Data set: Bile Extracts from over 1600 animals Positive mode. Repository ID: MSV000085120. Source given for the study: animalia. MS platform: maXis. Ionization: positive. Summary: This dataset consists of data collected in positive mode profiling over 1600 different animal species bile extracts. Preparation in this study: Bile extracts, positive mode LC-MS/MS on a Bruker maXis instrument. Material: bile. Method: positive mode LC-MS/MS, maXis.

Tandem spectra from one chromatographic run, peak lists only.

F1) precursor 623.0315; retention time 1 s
peaks = [(289.9453, 78), (331.9532, 122), (351.9591, 96), (393.9712, 229), (413.9780, 135), (415.9732, 145), (455.9883, 212), (457.9845, 57), (475.9946, 208), (477.9891, 391), (540.0060, 972), (541.0104, 136), (558.0189, 343), (623.0330, 999)]

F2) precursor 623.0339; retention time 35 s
peaks = [(289.9445, 77), (331.9531, 138), (351.9606, 87), (393.9699, 221), (413.9774, 161), (415.9709, 142), (455.9875, 241), (457.9807, 83), (475.9946, 247), (477.9897, 430), (540.0057, 999), (541.0068, 115), (558.0166, 345), (623.0323, 961)]

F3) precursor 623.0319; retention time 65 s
peaks = [(289.9417, 69), (331.9531, 115), (351.9609, 101), (393.9697, 232), (413.9756, 159), (415.9742, 152), (455.9873, 224), (457.9851, 66), (475.9922, 214), (477.9889, 386), (540.0051, 999), (541.0131, 128), (558.0181, 345), (623.0322, 960)]

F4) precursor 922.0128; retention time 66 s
peaks = [(233.1178, 40), (288.0495, 37), (546.9974, 39), (547.0430, 44), (922.0234, 999)]

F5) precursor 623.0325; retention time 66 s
peaks = [(289.9471, 93), (331.9541, 156), (351.9604, 90), (393.9714, 256), (413.9773, 148), (415.9706, 138), (455.9879, 229), (457.9842, 81), (475.9934, 250), (477.9895, 424), (540.0062, 999), (541.0092, 143), (558.0171, 341), (623.0322, 938)]

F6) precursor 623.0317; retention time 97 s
peaks = [(289.9456, 64), (331.9548, 162), (351.9612, 93), (353.9562, 53), (393.9700, 214), (413.9785, 162), (415.9733, 161), (455.9857, 218), (475.9940, 249), (477.9879, 396), (540.0055, 999), (541.0087, 124), (558.0171, 317), (623.0309, 916)]

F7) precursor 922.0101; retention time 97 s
peaks = [(344.1215, 54), (491.0337, 47), (677.9778, 47), (922.0183, 999)]

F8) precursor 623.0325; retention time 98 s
peaks = [(289.9441, 80), (331.9547, 115), (351.9593, 89), (393.9710, 238), (413.9779, 155), (415.9724, 134), (455.9864, 195), (457.9848, 79), (475.9930, 238), (477.9890, 393), (540.0056, 999), (541.0035, 134), (558.0170, 341), (623.0312, 891)]

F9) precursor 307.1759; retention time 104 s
peaks = [(104.0612, 79), (105.0096, 71), (105.0399, 999), (106.0408, 65), (124.0453, 87), (175.0944, 104), (176.1129, 321), (177.1066, 91), (180.0464, 73), (201.0935, 67), (219.1142, 111), (220.0939, 460), (221.1054, 155), (307.1741, 503)]

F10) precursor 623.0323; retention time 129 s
peaks = [(289.9438, 74), (331.9541, 132), (351.9610, 102), (393.9700, 257), (413.9763, 157), (415.9714, 143), (455.9879, 213), (457.9825, 73), (475.9930, 228), (477.9909, 404), (540.0046, 999), (541.0058, 119), (558.0168, 326), (623.0327, 893)]

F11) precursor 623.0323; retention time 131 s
peaks = [(289.9446, 67), (331.9545, 119), (351.9614, 85), (393.9692, 210), (413.9778, 144), (415.9714, 140), (455.9867, 196), (457.9868, 64), (475.9931, 232), (477.9893, 347), (540.0065, 999), (541.0093, 128), (558.0150, 299), (623.0311, 856)]

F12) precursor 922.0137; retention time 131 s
peaks = [(343.1794, 58), (391.0087, 50), (803.3523, 50), (922.0122, 999)]

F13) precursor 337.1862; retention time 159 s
peaks = [(135.0476, 999), (136.0555, 130), (158.1337, 69), (206.1143, 42), (249.1199, 49), (250.1081, 211), (331.2120, 55), (337.1855, 138)]

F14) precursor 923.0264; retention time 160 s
peaks = [(158.9696, 55), (226.0132, 47), (263.0040, 52), (301.0711, 999), (301.2493, 46), (302.0421, 59), (302.0767, 230), (303.0703, 132), (644.0007, 66), (711.2167, 50), (923.0161, 309)]

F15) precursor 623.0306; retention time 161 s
peaks = [(289.9453, 70), (331.9535, 123), (351.9605, 104), (393.9700, 218), (413.9763, 156), (415.9727, 133), (455.9862, 192), (457.9842, 71), (475.9930, 213), (477.9878, 385), (540.0048, 999), (541.0125, 124), (558.0182, 330), (623.0326, 879)]

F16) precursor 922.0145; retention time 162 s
peaks = [(301.0697, 491), (301.1480, 44), (302.0732, 108), (303.0670, 56), (319.0727, 44), (454.9485, 45), (622.0219, 46), (705.2419, 48), (922.0125, 999)]

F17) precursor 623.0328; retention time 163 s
peaks = [(289.9430, 87), (331.9542, 137), (351.9596, 91), (393.9708, 239), (413.9768, 174), (415.9716, 160), (455.9886, 230), (457.9811, 70), (475.9931, 249), (477.9893, 384), (540.0064, 999), (541.0114, 123), (558.0161, 322), (623.0306, 863)]

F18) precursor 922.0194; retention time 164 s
peaks = [(147.0714, 50), (301.0715, 577), (302.0765, 51), (303.0533, 81), (637.8784, 51), (644.0336, 47), (673.2084, 46), (775.4854, 49), (922.0201, 999)]

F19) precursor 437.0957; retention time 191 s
peaks = [(105.0395, 999), (106.0356, 80), (116.0764, 75), (121.0115, 80), (121.0341, 392), (122.0387, 120), (133.1102, 72), (174.0913, 194), (200.9890, 508), (237.1209, 123), (238.1335, 84), (270.0460, 149), (331.2152, 79), (357.1358, 98)]

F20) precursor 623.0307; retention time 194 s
peaks = [(289.9434, 77), (291.9382, 62), (331.9548, 126), (351.9599, 104), (393.9729, 234), (413.9796, 156), (415.9702, 126), (455.9871, 207), (475.9940, 256), (477.9896, 348), (540.0068, 999), (541.0051, 107), (558.0173, 335), (623.0330, 898)]

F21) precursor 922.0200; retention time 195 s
peaks = [(251.1413, 61), (273.1442, 58), (299.1074, 46), (301.1389, 72), (393.0865, 68), (393.1396, 230), (394.1544, 68), (434.9459, 50), (473.0956, 77), (677.9461, 48), (789.9207, 59), (922.0240, 999)]

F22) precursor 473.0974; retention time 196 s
peaks = [(143.0148, 371), (144.0408, 64), (159.0490, 170), (185.1477, 67), (227.1079, 85), (228.0709, 55), (228.1027, 292), (229.0992, 58), (256.0982, 71), (265.1931, 91), (273.1186, 999), (274.0833, 66), (321.1424, 63), (393.1393, 189)]

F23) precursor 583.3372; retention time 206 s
peaks = [(144.0737, 62), (197.0831, 77), (215.1488, 59), (393.2083, 53), (409.1724, 60), (427.0872, 74), (456.0089, 59), (458.3225, 999), (459.3257, 313), (460.3122, 134), (460.9179, 55), (462.3727, 67), (484.2805, 74), (565.3227, 64)]

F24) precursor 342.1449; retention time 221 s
peaks = [(105.0377, 512), (106.0374, 139), (124.0439, 223), (174.0976, 78), (175.0489, 73), (175.0927, 999), (176.0804, 97), (177.0913, 50), (191.1154, 57), (202.1062, 57), (220.1063, 49), (327.0678, 51)]

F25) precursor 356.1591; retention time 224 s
peaks = [(105.0525, 137), (123.0591, 270), (124.0448, 255), (174.1066, 817), (175.0565, 77), (175.0900, 999), (176.0976, 109), (188.1126, 240), (189.0876, 85), (202.0966, 418), (203.0851, 106), (220.1088, 977), (221.0929, 288), (238.1214, 117)]

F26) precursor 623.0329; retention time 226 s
peaks = [(289.9422, 73), (331.9548, 126), (351.9598, 85), (393.9702, 204), (413.9783, 150), (415.9699, 144), (455.9871, 199), (457.9794, 72), (475.9926, 251), (477.9901, 407), (540.0053, 999), (541.0093, 135), (558.0160, 322), (623.0330, 962)]

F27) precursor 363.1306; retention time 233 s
peaks = [(105.0414, 89), (213.1025, 999), (214.0822, 164), (317.1195, 43), (363.1313, 633)]

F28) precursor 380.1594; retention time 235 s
peaks = [(105.0381, 254), (144.0487, 999), (145.0536, 120), (173.1116, 112), (201.1011, 370), (219.1158, 233), (220.1000, 180), (227.1164, 162), (228.1203, 175), (229.1076, 51), (237.1253, 100), (378.1499, 257)]

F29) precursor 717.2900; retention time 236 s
peaks = [(213.1005, 59), (227.1176, 181), (363.1291, 372), (364.1359, 98), (377.1464, 999), (378.1475, 233), (379.1509, 41)]

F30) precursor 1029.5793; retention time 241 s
peaks = [(462.2670, 642), (463.2690, 182), (478.2616, 999), (479.2656, 321), (480.2753, 508), (481.2799, 164), (496.2708, 484), (497.2730, 156), (498.2845, 393), (499.2908, 100), (514.2816, 551), (515.2867, 166), (516.2953, 299), (1029.5779, 93)]

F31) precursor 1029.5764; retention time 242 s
peaks = [(335.2361, 80), (337.2522, 69), (353.2471, 90), (460.2510, 135), (462.2636, 245), (463.2707, 89), (478.2604, 999), (479.2642, 299), (480.2754, 402), (481.2770, 109), (496.2714, 280), (497.2728, 61), (498.2860, 166), (514.2829, 117)]

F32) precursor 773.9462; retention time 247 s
peaks = [(319.2434, 48), (337.2514, 220), (338.2556, 59), (462.2658, 923), (463.2689, 272), (464.2671, 83), (480.2760, 999), (481.2799, 302), (482.2765, 80), (498.2860, 302), (499.2897, 92), (516.2973, 106)]

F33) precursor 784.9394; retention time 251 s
peaks = [(337.2531, 257), (462.2651, 875), (463.2686, 247), (464.2704, 95), (480.2749, 949), (481.2805, 280), (482.2827, 87), (498.2844, 285), (499.2853, 83), (516.2980, 107), (520.2673, 202), (538.2803, 999), (539.2833, 302), (540.2855, 94)]

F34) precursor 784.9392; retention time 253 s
peaks = [(337.2543, 284), (462.2648, 909), (463.2704, 279), (464.2690, 88), (480.2754, 948), (481.2806, 238), (482.2788, 85), (498.2830, 239), (516.2960, 101), (520.2689, 239), (521.2756, 77), (538.2802, 999), (539.2849, 327), (540.2808, 97)]

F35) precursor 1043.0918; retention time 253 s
peaks = [(462.2673, 420), (463.2706, 126), (480.2766, 999), (481.2791, 274), (482.2812, 90), (498.2885, 581), (499.2888, 159), (516.2971, 334), (517.3038, 93), (538.2811, 749), (539.2819, 224), (1031.6005, 303), (1032.6033, 228), (1033.5981, 99)]

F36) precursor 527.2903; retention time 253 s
peaks = [(148.0093, 605), (227.1465, 203), (319.2441, 235), (337.2527, 655), (413.2624, 238), (462.2658, 999), (463.2702, 404), (464.2654, 145), (480.2811, 395), (481.2757, 137), (484.2449, 517), (502.2538, 226), (520.2683, 799), (521.2705, 200)]

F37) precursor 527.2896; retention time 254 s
peaks = [(126.0290, 183), (148.0078, 906), (227.1446, 170), (319.2423, 276), (337.2529, 779), (413.2632, 323), (462.2659, 999), (463.2691, 388), (480.2796, 353), (484.2479, 581), (485.2472, 207), (502.2599, 260), (520.2676, 848), (521.2686, 247)]

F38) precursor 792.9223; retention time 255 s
peaks = [(337.2514, 343), (462.2662, 999), (463.2683, 263), (464.2706, 78), (480.2742, 809), (481.2791, 328), (482.2826, 80), (498.2953, 223), (499.2949, 69), (500.2132, 231), (516.2986, 64), (518.2258, 77), (538.2814, 245), (560.2599, 139)]

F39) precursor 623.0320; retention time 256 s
peaks = [(289.9454, 74), (331.9537, 110), (351.9591, 96), (393.9713, 242), (413.9767, 153), (415.9703, 144), (455.9880, 208), (457.9840, 64), (475.9936, 234), (477.9886, 394), (540.0059, 999), (541.0084, 117), (558.0162, 333), (623.0325, 942)]

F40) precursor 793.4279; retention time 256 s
peaks = [(337.2532, 284), (338.2572, 92), (462.2693, 999), (463.2673, 275), (464.2605, 123), (480.2766, 804), (481.2815, 227), (498.2880, 218), (500.2174, 191), (518.2238, 83), (520.2702, 107), (538.2778, 302), (539.2897, 93), (560.2608, 97)]

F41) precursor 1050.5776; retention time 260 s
peaks = [(462.2640, 315), (463.2690, 90), (480.2802, 600), (481.2768, 166), (482.2814, 86), (498.2869, 368), (499.2899, 100), (516.2971, 201), (517.3037, 86), (520.2717, 121), (538.1998, 94), (538.2802, 999), (539.2858, 272), (1031.6028, 120)]

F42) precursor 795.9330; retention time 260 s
peaks = [(337.2508, 183), (462.2654, 999), (463.2678, 350), (464.2704, 125), (480.2743, 891), (481.2783, 302), (482.2873, 197), (498.2864, 342), (500.2164, 153), (518.2244, 162), (520.2672, 207), (538.2790, 764), (539.2886, 229), (560.2695, 309)]

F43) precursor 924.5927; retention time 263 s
peaks = [(208.0702, 44), (337.2542, 311), (338.2558, 91), (373.2710, 59), (462.2619, 999), (463.2685, 244), (464.2697, 130), (480.2751, 671), (481.2783, 192), (482.2745, 83), (498.2876, 147), (499.2923, 47), (516.2939, 63), (922.0191, 184)]

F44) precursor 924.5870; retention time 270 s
peaks = [(337.2583, 393), (338.2569, 156), (355.2743, 129), (462.2635, 999), (463.2587, 211), (464.2738, 90), (480.2803, 544), (481.2805, 235), (498.2808, 162), (502.2682, 94), (921.9385, 160), (922.0161, 633), (922.9900, 109), (923.0269, 90)]

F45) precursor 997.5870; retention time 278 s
peaks = [(126.0277, 173), (337.2530, 55), (355.2593, 176), (462.2664, 260), (463.2661, 115), (464.1619, 52), (464.2798, 999), (465.2871, 282), (480.2785, 739), (481.2771, 291), (482.2847, 187), (483.2874, 50), (498.2925, 63), (500.3056, 56)]

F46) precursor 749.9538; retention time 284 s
peaks = [(339.2666, 48), (464.2811, 999), (465.2855, 314), (466.2805, 88), (482.2918, 174), (483.2946, 49), (500.3031, 82)]

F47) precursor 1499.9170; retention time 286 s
peaks = [(464.2803, 377), (465.2772, 114), (482.2919, 373), (483.2964, 107), (500.3033, 999), (501.3049, 280), (502.3086, 65), (999.6086, 454), (1000.6123, 266), (1001.6144, 124), (1002.6074, 43)]

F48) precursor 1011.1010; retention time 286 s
peaks = [(462.2668, 80), (464.2831, 999), (465.2863, 307), (466.2849, 85), (480.2772, 193), (482.2964, 518), (483.2878, 142), (500.3052, 664), (501.3054, 256), (504.2700, 98), (522.2815, 883), (523.2857, 269), (524.2887, 77), (999.5886, 76)]

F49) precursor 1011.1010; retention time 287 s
peaks = [(462.2682, 141), (464.2810, 999), (465.2849, 303), (466.2798, 86), (480.2744, 231), (482.2908, 424), (483.3067, 109), (498.2797, 110), (500.3012, 688), (501.3047, 231), (516.2996, 72), (522.2835, 957), (523.2888, 253), (524.2897, 117)]

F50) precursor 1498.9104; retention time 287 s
peaks = [(464.2807, 324), (465.2833, 130), (482.2930, 396), (483.2929, 79), (484.3015, 48), (500.3018, 999), (501.3065, 316), (502.3143, 97), (999.4874, 46), (999.6095, 455), (1000.6114, 270), (1001.6202, 103)]

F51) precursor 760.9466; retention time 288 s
peaks = [(339.2661, 57), (397.2603, 60), (464.2809, 999), (465.2874, 340), (466.2815, 71), (480.2794, 94), (482.2866, 227), (486.2741, 116), (500.3016, 126), (504.2745, 261), (505.2818, 66), (522.2850, 643), (523.2911, 249), (524.2798, 114)]

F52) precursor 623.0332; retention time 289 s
peaks = [(331.9530, 113), (351.9607, 71), (373.9643, 59), (393.9692, 236), (413.9767, 141), (415.9737, 158), (455.9842, 199), (457.9822, 61), (475.9908, 229), (477.9890, 412), (540.0062, 991), (541.0113, 122), (558.0154, 324), (623.0322, 999)]

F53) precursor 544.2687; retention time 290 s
peaks = [(148.0068, 51), (148.1256, 21), (242.0027, 45), (257.1739, 22), (329.2460, 25), (340.2848, 20), (429.2610, 46), (443.3068, 21), (484.3241, 23), (493.9785, 25), (508.2415, 28), (526.2599, 28), (542.2485, 33), (544.2660, 999)]

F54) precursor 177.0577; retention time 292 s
peaks = [(111.0454, 53), (121.0095, 50), (121.0340, 437), (122.0385, 49), (149.0280, 999), (150.0296, 115)]

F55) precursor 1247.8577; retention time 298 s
peaks = [(373.2719, 140), (374.2755, 60), (426.3199, 54), (431.2749, 999), (432.2783, 280), (433.2813, 47), (449.2856, 141), (839.5644, 592), (840.5688, 320), (841.5726, 85)]

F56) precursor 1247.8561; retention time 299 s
peaks = [(373.2725, 236), (374.2773, 86), (426.3211, 105), (427.3233, 43), (431.2766, 999), (432.2766, 264), (433.2830, 59), (449.2888, 141), (450.2869, 41), (818.5906, 61), (839.5674, 405), (840.5715, 215), (841.5692, 52)]

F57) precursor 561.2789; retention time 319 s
peaks = [(121.1004, 88), (142.9029, 108), (142.9429, 999), (144.9472, 117), (161.1335, 86), (203.1841, 88), (368.3539, 77), (439.3257, 97), (522.2022, 87), (522.2528, 124), (525.2965, 112), (540.2672, 268), (559.1994, 164), (559.2694, 401)]

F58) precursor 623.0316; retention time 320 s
peaks = [(291.9395, 76), (331.9519, 144), (351.9609, 96), (393.9706, 243), (413.9748, 167), (415.9730, 152), (455.9880, 207), (457.9860, 76), (475.9945, 256), (477.9898, 392), (540.0054, 999), (541.0099, 145), (558.0169, 333), (623.0309, 942)]

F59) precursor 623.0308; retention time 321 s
peaks = [(289.9423, 68), (331.9557, 134), (351.9616, 95), (393.9691, 253), (413.9775, 136), (415.9718, 166), (455.9866, 223), (457.9824, 72), (475.9921, 220), (477.9902, 435), (540.0068, 999), (541.0110, 137), (558.0179, 365), (623.0309, 925)]

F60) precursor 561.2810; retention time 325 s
peaks = [(142.9409, 761), (144.9411, 40), (160.9525, 54), (161.1280, 32), (213.1624, 44), (245.0495, 49), (385.3412, 44), (441.3056, 31), (561.2849, 999)]

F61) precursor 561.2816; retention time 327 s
peaks = [(141.0246, 57), (142.9422, 999), (245.0531, 60), (559.2767, 43), (561.2769, 756)]

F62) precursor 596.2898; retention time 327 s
peaks = [(123.1216, 61), (142.9490, 78), (519.2358, 58), (554.2420, 77), (555.2706, 140), (572.2542, 217), (573.1779, 130), (573.2806, 999), (574.2178, 125), (574.2664, 197), (575.2538, 96), (575.2845, 100), (591.2580, 78), (591.2932, 84)]

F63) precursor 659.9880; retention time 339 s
peaks = [(197.0518, 49), (249.1172, 51), (338.1073, 53), (481.3448, 73), (482.3245, 59), (483.3078, 54), (483.3451, 64), (485.3593, 999), (486.2685, 79), (486.3661, 243), (503.3566, 71), (527.0145, 56), (544.2397, 55), (580.2410, 54)]

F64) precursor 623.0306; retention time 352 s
peaks = [(289.9434, 100), (331.9550, 118), (351.9638, 97), (393.9717, 276), (413.9756, 179), (415.9738, 112), (455.9875, 195), (457.9811, 69), (475.9911, 224), (477.9904, 429), (540.0053, 999), (541.0114, 120), (558.0163, 307), (623.0324, 920)]

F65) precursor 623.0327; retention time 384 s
peaks = [(289.9352, 64), (331.9525, 148), (351.9628, 105), (393.9683, 252), (413.9762, 156), (415.9702, 139), (455.9879, 181), (457.9850, 69), (475.9963, 260), (477.9883, 388), (540.0065, 999), (541.0004, 125), (558.0145, 339), (623.0328, 817)]

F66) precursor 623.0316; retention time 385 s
peaks = [(287.9499, 70), (289.9440, 88), (331.9536, 113), (351.9644, 98), (393.9707, 262), (413.9782, 142), (415.9750, 173), (455.9888, 217), (475.9966, 244), (477.9870, 371), (540.0052, 999), (541.0095, 131), (558.0183, 380), (623.0328, 914)]

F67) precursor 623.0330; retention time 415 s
peaks = [(289.9440, 58), (331.9547, 104), (351.9586, 80), (393.9709, 220), (413.9766, 141), (415.9732, 135), (455.9870, 171), (457.9846, 87), (475.9945, 233), (477.9889, 395), (540.0086, 999), (541.0114, 114), (558.0179, 277), (623.0317, 781)]

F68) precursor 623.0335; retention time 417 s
peaks = [(331.9525, 131), (351.9630, 133), (353.9560, 74), (393.9699, 292), (413.9757, 166), (415.9688, 177), (455.9856, 257), (457.9812, 81), (475.9967, 226), (477.9883, 415), (540.0054, 999), (541.0128, 115), (558.0136, 329), (623.0294, 989)]

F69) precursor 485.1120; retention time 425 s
peaks = [(227.1533, 511), (299.0676, 999), (301.0564, 709)]

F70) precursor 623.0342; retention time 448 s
peaks = [(331.9514, 110), (351.9603, 102), (393.9707, 264), (413.9751, 166), (415.9714, 154), (455.9889, 222), (475.9922, 246), (477.9906, 464), (539.9148, 86), (540.0042, 999), (541.0160, 147), (558.0173, 418), (559.0214, 71), (623.0320, 935)]

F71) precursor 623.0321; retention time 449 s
peaks = [(269.9399, 78), (289.9440, 85), (331.9547, 108), (351.9591, 89), (393.9684, 265), (413.9744, 163), (415.9707, 188), (455.9833, 211), (475.9937, 270), (477.9871, 484), (540.0067, 999), (541.0132, 153), (558.0164, 367), (623.0310, 926)]

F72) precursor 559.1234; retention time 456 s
peaks = [(158.9709, 55), (226.9612, 45), (454.3452, 42), (559.1288, 999)]

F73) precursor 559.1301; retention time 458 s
peaks = [(225.0529, 10), (226.9551, 6), (286.0033, 6), (299.0781, 6), (300.0659, 6), (301.0606, 9), (305.0168, 6), (357.0678, 7), (559.1296, 999)]

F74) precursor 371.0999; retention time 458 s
peaks = [(225.0441, 212), (250.9735, 104), (266.9983, 260), (268.9765, 278), (269.9802, 102), (281.0496, 135), (283.0296, 154), (285.0104, 999), (286.0005, 146), (287.0104, 122), (299.0632, 435), (301.0575, 91), (303.0188, 504), (304.0169, 117)]

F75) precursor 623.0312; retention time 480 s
peaks = [(287.9486, 93), (331.9513, 153), (333.9486, 87), (351.9622, 131), (393.9728, 346), (413.9719, 184), (415.9690, 190), (455.9896, 280), (475.9956, 266), (477.9919, 474), (540.0056, 999), (541.0093, 145), (558.0176, 353), (623.0319, 930)]

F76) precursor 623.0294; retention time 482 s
peaks = [(269.9382, 84), (289.9476, 85), (331.9541, 160), (351.9587, 102), (393.9695, 212), (413.9767, 200), (415.9724, 172), (455.9884, 270), (475.9920, 258), (477.9896, 381), (540.0056, 999), (541.0048, 102), (558.0188, 268), (623.0331, 946)]

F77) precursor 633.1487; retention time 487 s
peaks = [(226.9516, 7), (299.0550, 5), (301.0499, 5), (355.0722, 6), (357.0658, 8), (633.1479, 999)]

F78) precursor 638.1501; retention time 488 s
peaks = [(635.1498, 999), (636.1475, 739), (638.1466, 135)]

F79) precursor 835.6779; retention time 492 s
peaks = [(146.9818, 45), (158.9720, 52), (184.0740, 999), (185.0831, 105), (186.0830, 67), (200.9452, 62), (226.9485, 107), (362.9206, 102), (651.5807, 65), (652.5894, 125), (774.5487, 42), (776.5948, 142), (777.5926, 56), (835.6747, 109)]

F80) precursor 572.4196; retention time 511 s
peaks = [(135.0076, 59), (184.8965, 89), (200.9564, 104), (204.9340, 48), (252.8804, 44), (504.3287, 57), (504.4378, 999), (505.4417, 466), (506.4301, 70)]

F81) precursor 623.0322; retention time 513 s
peaks = [(289.9450, 120), (331.9503, 149), (351.9557, 105), (373.9603, 71), (393.9695, 217), (413.9698, 117), (415.9745, 124), (455.9878, 220), (475.9887, 220), (477.9861, 374), (540.0065, 999), (541.0125, 102), (558.0150, 305), (623.0290, 636)]

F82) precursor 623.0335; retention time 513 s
peaks = [(331.9584, 95), (393.9727, 263), (413.9722, 166), (415.9730, 189), (455.9901, 199), (457.9818, 100), (475.9912, 220), (477.9912, 371), (478.9897, 90), (540.0064, 908), (541.0139, 109), (557.9941, 168), (558.0248, 223), (623.0331, 999)]

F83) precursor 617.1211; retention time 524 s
peaks = [(109.8668, 44), (135.0082, 65), (138.0577, 50), (223.0572, 50), (236.2323, 52), (283.8615, 43), (289.9456, 48), (309.9753, 51), (344.7733, 44), (352.9458, 44), (530.4483, 53), (540.0036, 60), (558.0170, 133), (617.1204, 999)]

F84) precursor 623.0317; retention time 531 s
peaks = [(216.9154, 126), (313.1797, 150), (331.9501, 161), (351.9605, 131), (393.9664, 236), (413.9735, 219), (415.9683, 152), (455.9848, 239), (475.9936, 272), (477.9930, 378), (540.0071, 947), (540.9985, 132), (558.0148, 342), (623.0352, 999)]

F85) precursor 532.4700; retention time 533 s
peaks = [(135.0084, 99), (158.9576, 131), (184.8562, 45), (184.8906, 37), (190.9321, 49), (200.9570, 192), (226.9586, 217), (284.8023, 40), (404.8232, 41), (426.7426, 46), (514.4548, 40), (532.4651, 999)]

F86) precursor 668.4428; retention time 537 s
peaks = [(158.9654, 114), (200.9567, 126), (226.9511, 100), (532.4658, 999), (533.3683, 48), (533.4651, 288), (534.4667, 67)]

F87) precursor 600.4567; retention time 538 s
peaks = [(158.9679, 141), (200.9545, 119), (216.9267, 47), (226.9560, 80), (532.3574, 59), (532.4711, 999), (533.4737, 341), (534.4698, 98)]

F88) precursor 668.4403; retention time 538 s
peaks = [(158.9656, 181), (190.9266, 51), (200.9527, 180), (226.9516, 162), (326.9003, 46), (532.4707, 999), (533.4760, 368), (534.4862, 70)]

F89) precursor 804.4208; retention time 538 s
peaks = [(158.9672, 414), (184.0768, 137), (200.9537, 258), (218.9195, 57), (226.9502, 999), (336.8984, 55), (359.0416, 68), (361.0590, 66), (467.1037, 109), (468.1087, 64), (532.4660, 182), (533.4550, 101), (541.1211, 149), (543.1213, 57)]

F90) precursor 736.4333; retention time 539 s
peaks = [(158.9371, 103), (158.9650, 671), (176.0781, 66), (200.9580, 123), (226.8990, 125), (226.9517, 999), (227.9636, 83), (228.0291, 57), (268.9425, 57), (270.9780, 77), (294.9002, 65), (299.0502, 75), (532.4666, 355), (533.4777, 67)]

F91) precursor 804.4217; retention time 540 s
peaks = [(158.9683, 451), (184.0758, 357), (200.9510, 297), (226.9049, 88), (226.9526, 999), (326.8929, 76), (359.0556, 143), (467.1048, 107), (468.0829, 80), (468.1146, 110), (469.1061, 88), (533.4891, 102), (541.1059, 180), (543.1170, 127)]
